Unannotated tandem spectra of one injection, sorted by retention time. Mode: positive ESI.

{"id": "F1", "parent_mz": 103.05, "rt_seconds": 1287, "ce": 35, "MZ": [60.03, 81.87, 82.61, 90.75], "height": [638, 999, 41, 716]}

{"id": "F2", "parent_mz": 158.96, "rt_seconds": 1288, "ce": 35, "MZ": [91.06, 96.94, 106.96, 114.94, 116.96, 118.01, 137.48, 141.16, 146.35, 147.45], "height": [54, 368, 520, 60, 999, 55, 63, 42, 57, 43]}

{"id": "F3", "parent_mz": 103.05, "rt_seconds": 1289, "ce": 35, "MZ": [59.94, 81.84, 90.72], "height": [672, 999, 700]}

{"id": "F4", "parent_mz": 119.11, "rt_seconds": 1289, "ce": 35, "MZ": [59.89, 68.94, 73.09, 76.97, 87.10, 90.99, 97.85, 98.46, 99.08, 104.12, 107.26, 108.05, 109.94, 116.09, 118.94], "height": [292, 808, 40, 56, 50, 350, 312, 946, 125, 51, 999, 46, 911, 95, 507]}

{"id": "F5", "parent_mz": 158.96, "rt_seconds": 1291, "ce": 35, "MZ": [90.97, 96.93, 106.96, 112.88, 114.91, 116.95, 117.92, 128.97, 131.10, 138.21, 146.79], "height": [157, 999, 57, 57, 227, 75, 173, 86, 48, 67, 42]}

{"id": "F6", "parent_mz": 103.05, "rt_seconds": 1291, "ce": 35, "MZ": [59.96, 81.81, 90.75], "height": [815, 999, 592]}

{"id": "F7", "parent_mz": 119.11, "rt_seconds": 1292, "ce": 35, "MZ": [59.86, 69.06, 89.80, 91.10, 98.39, 99.18, 107.30, 109.96, 118.85], "height": [188, 435, 44, 289, 999, 76, 526, 602, 410]}

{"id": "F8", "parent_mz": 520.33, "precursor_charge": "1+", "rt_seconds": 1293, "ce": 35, "MZ": [503.28, 504.26], "height": [999, 205]}

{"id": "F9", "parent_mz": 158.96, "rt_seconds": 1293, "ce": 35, "MZ": [90.91, 96.90, 106.93, 113.00, 114.94, 116.98, 118.05, 129.05, 137.97, 147.09], "height": [154, 999, 51, 58, 217, 87, 147, 107, 45, 105]}

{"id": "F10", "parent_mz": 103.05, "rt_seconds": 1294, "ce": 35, "MZ": [59.93, 81.84, 90.77], "height": [643, 999, 612]}

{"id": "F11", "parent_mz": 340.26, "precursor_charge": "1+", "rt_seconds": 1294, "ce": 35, "MZ": [322.35], "height": [999]}

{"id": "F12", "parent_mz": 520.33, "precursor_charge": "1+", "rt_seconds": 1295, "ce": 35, "MZ": [503.28], "height": [999]}

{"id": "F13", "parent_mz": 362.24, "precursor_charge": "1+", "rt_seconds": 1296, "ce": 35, "MZ": [249.19, 278.16, 298.97, 315.85, 321.06, 338.47, 344.34, 345.39, 362.27], "height": [101, 56, 72, 50, 48, 59, 999, 68, 372]}

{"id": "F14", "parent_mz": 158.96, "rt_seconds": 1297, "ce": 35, "MZ": [90.99, 96.90, 107.01, 112.98, 114.93, 116.94, 118.02, 129.01, 138.28, 146.81], "height": [132, 999, 55, 54, 202, 100, 156, 82, 69, 45]}

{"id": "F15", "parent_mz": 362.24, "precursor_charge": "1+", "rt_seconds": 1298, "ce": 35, "MZ": [249.24, 321.28, 344.30, 345.33, 362.36], "height": [94, 58, 999, 183, 430]}

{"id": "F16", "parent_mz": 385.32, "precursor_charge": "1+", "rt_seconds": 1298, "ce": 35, "MZ": [340.37], "height": [999]}

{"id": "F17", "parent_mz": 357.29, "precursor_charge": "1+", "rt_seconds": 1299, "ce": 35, "MZ": [339.26, 340.42], "height": [236, 999]}

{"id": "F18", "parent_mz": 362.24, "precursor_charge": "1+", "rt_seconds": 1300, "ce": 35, "MZ": [231.21, 249.41, 320.83, 344.34, 345.40, 362.36], "height": [49, 130, 51, 999, 261, 345]}

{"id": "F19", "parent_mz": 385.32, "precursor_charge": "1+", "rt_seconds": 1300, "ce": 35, "MZ": [340.34], "height": [999]}

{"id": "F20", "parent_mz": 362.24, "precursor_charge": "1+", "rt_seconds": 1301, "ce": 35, "MZ": [249.39, 344.33, 345.41, 362.38], "height": [92, 999, 120, 377]}

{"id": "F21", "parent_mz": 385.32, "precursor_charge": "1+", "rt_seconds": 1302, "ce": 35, "MZ": [340.31], "height": [999]}

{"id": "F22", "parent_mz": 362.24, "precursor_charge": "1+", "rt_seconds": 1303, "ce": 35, "MZ": [249.21, 344.39, 345.33, 362.36], "height": [84, 999, 109, 471]}

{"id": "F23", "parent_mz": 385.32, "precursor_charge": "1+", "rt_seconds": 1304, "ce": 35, "MZ": [340.38], "height": [999]}

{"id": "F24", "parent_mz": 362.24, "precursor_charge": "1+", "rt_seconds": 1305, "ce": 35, "MZ": [249.21, 316.10, 321.14, 344.34, 345.33, 362.42], "height": [118, 79, 59, 999, 145, 396]}

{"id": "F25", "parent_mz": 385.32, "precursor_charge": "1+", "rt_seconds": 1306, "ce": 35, "MZ": [340.37], "height": [999]}

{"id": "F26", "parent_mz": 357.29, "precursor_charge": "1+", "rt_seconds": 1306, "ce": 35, "MZ": [245.35, 289.05, 311.11, 321.36, 339.31, 340.43], "height": [53, 62, 46, 53, 398, 999]}

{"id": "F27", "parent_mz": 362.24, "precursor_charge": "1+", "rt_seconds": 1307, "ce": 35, "MZ": [249.15, 318.53, 320.76, 338.46, 344.32, 345.24, 353.27, 362.32], "height": [86, 73, 111, 50, 999, 119, 71, 387]}

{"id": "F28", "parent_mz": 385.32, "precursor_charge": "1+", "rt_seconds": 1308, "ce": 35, "MZ": [340.37], "height": [999]}

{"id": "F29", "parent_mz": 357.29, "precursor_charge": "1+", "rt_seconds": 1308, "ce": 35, "MZ": [107.95, 146.84, 209.30, 245.29, 269.28, 283.17, 285.29, 288.97, 309.76, 311.08, 312.07, 314.46, 316.03, 321.42, 339.28, 340.35], "height": [51, 42, 44, 139, 45, 47, 42, 72, 46, 143, 128, 44, 153, 132, 940, 999]}

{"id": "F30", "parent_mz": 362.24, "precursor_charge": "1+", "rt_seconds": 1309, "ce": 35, "MZ": [215.11, 249.25, 250.78, 265.32, 276.98, 278.03, 299.01, 316.17, 318.33, 321.02, 326.28, 338.91, 343.39, 344.40, 345.32, 350.33, 352.71, 362.50], "height": [90, 65, 60, 56, 91, 122, 59, 163, 71, 303, 98, 182, 73, 999, 441, 78, 72, 432]}

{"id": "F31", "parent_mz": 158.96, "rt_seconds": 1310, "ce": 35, "MZ": [90.98, 96.99, 106.96, 112.99, 114.33, 115.04, 116.86, 117.90, 128.90, 138.31], "height": [95, 999, 43, 52, 46, 177, 88, 117, 93, 65]}

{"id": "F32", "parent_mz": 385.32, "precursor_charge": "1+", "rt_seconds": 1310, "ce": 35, "MZ": [340.31], "height": [999]}

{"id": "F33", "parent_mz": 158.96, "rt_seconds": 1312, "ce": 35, "MZ": [90.99, 96.94, 106.87, 112.89, 115.04, 116.97, 117.95, 128.91, 138.28, 147.18], "height": [119, 999, 47, 51, 202, 83, 127, 75, 57, 48]}

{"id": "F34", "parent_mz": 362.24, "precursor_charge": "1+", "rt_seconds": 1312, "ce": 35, "MZ": [215.01, 260.96, 270.39, 278.10, 279.83, 299.10, 305.11, 306.35, 316.13, 318.33, 320.53, 321.18, 322.09, 338.95, 342.19, 344.18, 345.27, 362.12], "height": [148, 94, 134, 69, 83, 183, 59, 66, 170, 117, 88, 382, 73, 61, 204, 999, 200, 231]}

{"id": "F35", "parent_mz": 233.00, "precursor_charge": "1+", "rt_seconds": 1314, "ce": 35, "MZ": [215.98], "height": [999]}

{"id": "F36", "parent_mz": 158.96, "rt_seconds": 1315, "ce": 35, "MZ": [90.96, 96.88, 106.89, 112.97, 114.90, 116.98, 117.92, 128.97, 131.06, 138.19], "height": [165, 999, 47, 55, 195, 71, 120, 84, 46, 53]}

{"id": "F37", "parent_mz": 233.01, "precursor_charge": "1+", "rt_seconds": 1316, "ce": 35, "MZ": [191.90, 216.04], "height": [52, 999]}

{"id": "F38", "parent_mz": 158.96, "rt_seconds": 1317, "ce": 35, "MZ": [90.91, 96.90, 107.01, 112.97, 115.01, 116.90, 117.90, 129.00, 131.10, 138.23, 147.17], "height": [114, 999, 46, 41, 188, 81, 133, 85, 45, 43, 54]}

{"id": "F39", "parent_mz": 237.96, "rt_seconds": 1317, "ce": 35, "MZ": [108.03, 117.05, 161.12, 179.19, 182.06, 193.23, 195.25, 196.15, 196.91, 209.25, 210.20, 217.05, 219.36, 220.12, 221.09, 222.23, 223.21, 238.25], "height": [155, 55, 68, 150, 67, 96, 74, 505, 263, 462, 999, 87, 286, 275, 113, 306, 401, 77]}

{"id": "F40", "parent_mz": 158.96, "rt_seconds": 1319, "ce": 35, "MZ": [90.96, 96.90, 106.96, 112.81, 114.99, 116.98, 117.95, 128.89, 138.26], "height": [135, 999, 51, 67, 221, 103, 137, 100, 77]}

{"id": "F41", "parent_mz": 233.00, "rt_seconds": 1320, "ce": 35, "MZ": [174.17, 191.42, 192.03, 215.41, 216.04], "height": [92, 42, 141, 203, 999]}

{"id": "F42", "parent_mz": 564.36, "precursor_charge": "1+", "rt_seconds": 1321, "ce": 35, "MZ": [547.27], "height": [999]}

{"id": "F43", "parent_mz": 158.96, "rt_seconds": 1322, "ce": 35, "MZ": [90.99, 96.96, 107.03, 113.02, 114.96, 116.96, 117.93, 128.95, 138.10, 147.34], "height": [119, 999, 56, 51, 207, 66, 134, 96, 57, 48]}

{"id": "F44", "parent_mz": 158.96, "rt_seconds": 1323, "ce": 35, "MZ": [90.96, 96.97, 99.00, 107.01, 112.97, 114.92, 116.99, 117.99, 129.02, 130.99, 138.00, 147.51], "height": [107, 999, 42, 64, 65, 179, 79, 123, 93, 43, 45, 49]}

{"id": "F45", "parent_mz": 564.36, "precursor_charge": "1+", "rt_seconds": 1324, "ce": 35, "MZ": [547.24], "height": [999]}

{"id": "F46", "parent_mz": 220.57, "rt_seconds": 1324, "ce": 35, "MZ": [90.92, 177.12, 179.09, 200.05, 202.05, 203.24, 208.79, 220.24], "height": [93, 56, 50, 999, 67, 59, 570, 62]}

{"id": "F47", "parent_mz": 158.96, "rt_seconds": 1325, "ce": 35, "MZ": [90.98, 96.89, 106.92, 112.96, 114.97, 116.92, 118.01, 129.03, 138.27], "height": [95, 999, 53, 53, 172, 76, 118, 92, 66]}

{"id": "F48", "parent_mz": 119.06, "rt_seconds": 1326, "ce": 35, "MZ": [59.96, 69.04, 76.87, 91.08, 92.10, 97.89, 98.55, 99.77, 104.07, 107.22, 109.51, 110.13, 113.68, 116.51, 119.02], "height": [263, 240, 192, 388, 144, 341, 999, 78, 87, 933, 150, 471, 47, 74, 425]}

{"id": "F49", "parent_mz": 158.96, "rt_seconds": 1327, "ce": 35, "MZ": [90.93, 97.01, 107.03, 112.91, 114.92, 117.05, 117.93, 128.99, 138.30], "height": [125, 999, 60, 46, 205, 94, 144, 84, 56]}

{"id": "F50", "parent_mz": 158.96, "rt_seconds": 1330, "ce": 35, "MZ": [90.98, 96.90, 106.86, 112.89, 115.01, 116.95, 117.89, 128.95, 138.28], "height": [120, 999, 57, 53, 199, 80, 129, 74, 94]}

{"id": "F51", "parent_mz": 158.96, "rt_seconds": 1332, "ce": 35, "MZ": [90.99, 96.89, 107.02, 113.00, 114.95, 116.94, 117.90, 128.92, 131.11, 138.31, 147.11], "height": [104, 999, 44, 52, 194, 71, 141, 90, 50, 67, 78]}

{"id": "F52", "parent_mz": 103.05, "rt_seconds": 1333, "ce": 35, "MZ": [59.95, 81.85, 90.73], "height": [629, 999, 633]}

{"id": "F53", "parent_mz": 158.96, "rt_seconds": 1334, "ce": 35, "MZ": [91.01, 96.98, 107.04, 113.00, 115.04, 116.89, 117.93, 129.01], "height": [124, 999, 49, 52, 172, 72, 139, 90]}

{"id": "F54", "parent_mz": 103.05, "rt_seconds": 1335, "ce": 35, "MZ": [60.06, 81.85, 90.72], "height": [809, 999, 715]}

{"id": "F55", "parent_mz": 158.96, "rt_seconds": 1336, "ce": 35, "MZ": [91.04, 96.92, 106.95, 112.95, 115.04, 116.95, 117.98, 128.86, 137.96, 147.22], "height": [111, 999, 48, 48, 205, 63, 128, 80, 55, 65]}

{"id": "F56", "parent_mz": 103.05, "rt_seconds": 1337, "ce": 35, "MZ": [59.98, 81.84, 90.76], "height": [843, 999, 574]}

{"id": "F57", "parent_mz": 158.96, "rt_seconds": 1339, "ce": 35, "MZ": [90.96, 96.93, 106.99, 112.88, 114.17, 114.88, 116.96, 117.98, 129.02, 137.96], "height": [90, 999, 48, 52, 41, 170, 98, 138, 99, 43]}

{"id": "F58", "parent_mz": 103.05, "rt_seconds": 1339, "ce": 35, "MZ": [59.94, 81.85, 90.71], "height": [633, 999, 707]}

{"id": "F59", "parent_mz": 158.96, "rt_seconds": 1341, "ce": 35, "MZ": [90.92, 96.93, 106.96, 115.06, 116.05, 116.92, 117.95, 137.45, 138.30, 146.23], "height": [45, 385, 451, 74, 49, 999, 59, 43, 40, 42]}

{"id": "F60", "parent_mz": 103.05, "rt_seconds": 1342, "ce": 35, "MZ": [60.01, 81.80, 90.73, 99.78], "height": [641, 999, 657, 41]}

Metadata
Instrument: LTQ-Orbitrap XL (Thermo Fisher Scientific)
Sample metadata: blank or medium control
Data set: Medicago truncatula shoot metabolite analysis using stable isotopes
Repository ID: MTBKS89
